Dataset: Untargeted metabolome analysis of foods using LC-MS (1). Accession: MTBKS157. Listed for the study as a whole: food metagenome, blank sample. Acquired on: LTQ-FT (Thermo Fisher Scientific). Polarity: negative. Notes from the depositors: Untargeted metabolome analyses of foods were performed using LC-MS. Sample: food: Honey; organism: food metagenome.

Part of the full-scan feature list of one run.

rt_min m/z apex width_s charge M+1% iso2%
39.66 690.485 1.2e4 15 - - -
39.66 789.123 9.4e3 55 - - -
39.66 424.920 6.7e3 15 - - -
39.70 341.106 1.5e4 225 1 14 -
39.70 613.770 1.2e4 12 - - -
39.70 655.272 7.8e3 29 1 31 -
39.70 552.395 7.3e3 12 - - -
39.70 394.571 6.1e3 15 - - -
39.74 424.926 7.0e3 48 - - -
39.78 461.162 2.9e4 17 1 17 -
39.78 347.168 9.4e3 29 1 16 -
39.82 815.210 3.0e4 14 1 38 -
39.82 690.504 1.3e4 26 - - -
39.82 393.173 9.4e3 17 1 18 -
39.82 394.581 7.5e3 24 - - -
39.82 287.094 6.8e3 19 - - -
39.82 415.157 6.1e3 17 - - -
39.82 769.207 6.1e3 12 - - -
39.86 595.253 1.0e4 26 1 29 -
39.90 613.779 1.3e4 58 - - -
39.94 297.132 3.5e4 22 1 16 -
39.94 821.330 1.6e4 22 1 45 -
39.94 823.346 1.6e4 19 1 31 -
39.94 639.242 9.2e3 24 1 32 -
39.94 613.762 8.4e3 12 - - -
39.98 370.104 2.0e4 10 1 25 -
39.98 562.192 6.9e3 109 - - -
40.02 733.244 1.1e4 19 1 35 -
40.02 735.260 9.2e3 19 1 29 -
40.06 511.197 9.4e3 58 1 35 -
40.06 1134.469 6.6e3 19 1 52 -
40.10 817.226 1.1e4 15 1 47 -
40.10 435.183 6.5e3 43 - - -
40.14 561.189 2.7e4 121 - - -
40.14 370.104 2.2e4 12 - - -
40.14 789.151 1.0e4 84 - - -
40.14 424.935 7.1e3 36 - - -
40.14 394.585 6.6e3 15 - - -
40.18 351.090 1.2e4 10 - - -
40.22 537.191 3.3e4 60 1 29 -
40.22 613.813 9.2e3 15 - - -
40.27 690.520 1.2e4 19 - - -
40.27 613.800 1.1e4 15 - - -
40.27 563.186 8.9e3 84 1 29 -
40.27 424.944 6.1e3 15 - - -
40.31 887.359 1.2e4 17 1 48 -
40.31 305.086 8.0e3 36 - - -
40.31 287.094 7.6e3 22 - - -
40.31 543.223 6.3e3 19 - - -
40.31 789.181 6.3e3 17 - - -
40.35 889.375 1.8e4 14 1 46 -
40.35 705.271 7.0e3 17 1 26 -
40.39 755.191 6.5e3 17 - - -
40.43 588.207 2.2e4 113 - - -
40.43 365.179 1.5e4 19 - - -
40.43 572.221 1.4e4 80 1 19 -
40.43 715.256 8.2e3 77 1 39 -
40.43 893.277 7.3e3 12 1 36 -
40.47 690.504 1.2e4 17 - - -
40.47 789.143 8.1e3 17 - - -
40.47 513.192 8.1e3 17 1 34 -
40.51 669.252 1.1e4 108 - - -
40.51 465.193 9.9e3 34 1 21 -
40.51 433.204 6.4e3 19 - - -
40.55 493.224 1.8e4 39 1 20 -
40.55 613.782 1.1e4 24 - - -
40.55 415.157 9.0e3 19 1 21 -
40.55 541.207 7.3e3 91 - - -
40.55 552.406 6.8e3 22 - - -
40.59 461.162 3.3e4 17 1 17 -
40.59 741.213 1.6e4 12 1 25 -
40.59 787.217 1.5e4 17 1 45 -
40.63 370.104 2.4e4 29 - - -
40.67 351.090 1.3e4 53 - - -
40.71 847.294 1.4e4 24 1 32 -
40.71 690.462 7.1e3 17 - - -
40.71 704.266 6.5e3 26 - - -
40.71 613.749 6.3e3 22 - - -
40.75 771.185 2.2e4 17 1 30 -
40.75 358.111 8.6e3 17 - - -
40.79 954.379 8.5e3 19 1 39 -
40.83 613.770 1.2e4 35 - - -
40.86 179.055 3.9e4 55 - - -
40.86 785.201 1.1e4 31 1 42 -
40.86 918.251 8.2e3 12 1 54 -
40.86 775.171 7.1e3 14 - - -
40.86 802.190 6.0e3 9 - - -
40.90 639.148 1.2e4 17 1 29 -
40.90 552.397 8.8e3 21 - - -
40.95 690.519 8.3e3 19 - - -
40.95 613.790 7.4e3 14 - - -
40.95 690.508 7.1e3 14 - - -
40.95 226.064 6.5e3 42 - - -
41.07 441.172 8.8e3 31 1 35 -
41.07 789.117 8.4e3 31 - - -
41.11 370.104 2.3e4 23 - - -
41.11 690.475 1.2e4 19 - - -
41.11 613.763 1.1e4 45 - - -
41.14 511.234 1.8e4 21 1 24 -
41.14 552.388 7.1e3 26 - - -
41.19 679.199 1.6e4 23 1 39 -
41.19 475.177 1.4e4 14 1 18 -
41.19 349.147 1.4e4 23 - - -
41.19 863.303 1.1e4 26 1 47 -
41.22 393.173 1.4e4 14 1 19 -
41.22 603.222 9.6e3 16 - - -
41.22 845.293 6.6e3 19 1 35 -
41.26 787.086 1.6e4 28 1 40 -
41.26 717.213 1.4e4 28 - - -
41.26 613.751 9.5e3 11 - - -
41.26 394.564 6.2e3 31 - - -
41.34 629.309 9.9e3 16 1 23 -
41.34 807.351 7.8e3 14 1 37 -
41.34 688.264 6.1e3 28 - - -
41.37 623.247 2.1e4 16 1 26 -
41.37 563.279 1.6e4 14 1 26 -
41.37 690.517 9.4e3 12 - - -
41.37 613.794 9.1e3 14 - - -
41.37 381.188 8.9e3 9 - - -
41.37 552.416 6.2e3 16 - - -
41.41 669.339 3.7e4 12 1 27 -
41.41 370.104 2.2e4 21 - - -
41.41 613.782 1.4e4 11 - - -
41.41 690.502 1.4e4 21 - - -
41.41 701.277 1.0e4 20 1 32 -
41.41 552.406 9.7e3 16 - - -
41.41 789.140 9.1e3 21 - - -
41.41 789.342 8.9e3 18 1 36 -
41.41 424.930 8.3e3 23 - - -
41.41 423.175 8.0e3 12 - - -
41.45 394.578 7.7e3 14 - - -
41.49 319.137 2.8e4 16 1 17 -
41.49 381.188 1.7e4 9 1 17 -
41.49 613.315 1.3e4 11 - - -
41.49 394.573 6.5e3 35 - - -
41.53 179.055 3.9e4 70 - - -
41.53 690.485 1.4e4 18 - - -
41.53 613.769 1.4e4 9 - - -
41.53 552.396 8.7e3 46 - - -
41.53 424.924 7.4e3 21 - - -
41.53 394.572 7.3e3 11 - - -
41.57 573.212 8.3e3 18 - - -
41.57 433.167 7.8e3 46 - - -
41.57 499.198 7.1e3 21 - - -
41.57 690.470 6.9e3 37 - - -
41.60 613.745 9.7e3 9 - - -
41.60 789.092 7.1e3 18 - - -
41.64 655.142 1.0e4 18 1 35 -
41.64 789.116 8.1e3 11 - - -
41.64 785.201 6.8e3 11 - - -
41.68 179.055 2.9e4 34 - - -
41.72 493.224 1.7e4 28 1 30 -
41.72 613.774 8.2e3 21 - - -
41.72 849.309 6.5e3 24 - - -
41.76 349.148 2.4e4 26 1 16 -
41.76 725.182 1.3e4 14 1 44 -
41.76 770.274 6.7e3 21 1 50 -
41.76 280.132 6.1e3 21 - - -
41.80 345.153 1.3e4 91 - - -
41.80 936.368 1.0e4 19 1 52 -
41.84 553.207 2.5e4 82 1 22 -
41.88 377.178 3.8e4 19 1 18 -
41.88 450.194 1.7e4 12 1 20 -
41.88 690.483 1.0e4 19 - - -
41.88 387.199 8.9e3 16 - - -
41.88 816.367 8.1e3 17 1 61 -
41.88 552.385 7.3e3 12 - - -
41.88 537.212 6.4e3 14 - - -
41.92 423.175 1.4e4 14 1 20 28
41.92 439.157 7.0e3 21 1 25 -
41.92 463.177 6.9e3 19 - - -
42.00 597.175 1.0e4 16 1 29 -
42.00 725.291 7.5e3 14 1 36 -
42.03 731.228 9.1e3 16 - - -
42.07 613.793 9.6e3 19 - - -
42.07 335.168 9.0e3 26 - - -
42.07 685.226 6.7e3 21 1 40 -
42.07 701.277 6.4e3 19 1 23 -
42.11 295.080 2.4e4 21 1 14 -
42.11 690.510 1.1e4 28 - - -
42.11 527.198 6.5e3 17 - - -
42.15 671.267 2.1e4 19 1 34 11
42.19 517.150 2.9e4 19 1 28 -
42.19 845.293 1.9e4 21 1 41 -
42.19 679.199 1.2e4 23 1 32 -
42.19 717.270 1.1e4 17 1 36 -
42.19 475.141 7.2e3 26 - - -
42.23 370.104 2.1e4 98 - - -
42.23 675.183 1.2e4 12 1 42 -
42.23 305.086 8.8e3 214 - - -
42.23 738.356 8.3e3 19 1 37 -
42.23 191.055 6.9e3 17 - - -
42.23 613.809 6.5e3 12 - - -
42.23 789.162 6.3e3 16 - - -
42.27 861.287 1.5e4 23 1 44 -
42.27 433.167 6.8e3 9 - - -
42.31 621.231 1.0e4 14 - - -
42.31 421.146 8.6e3 18 - - -
42.35 375.142 7.2e3 23 - - -
42.35 417.136 6.6e3 16 - - -
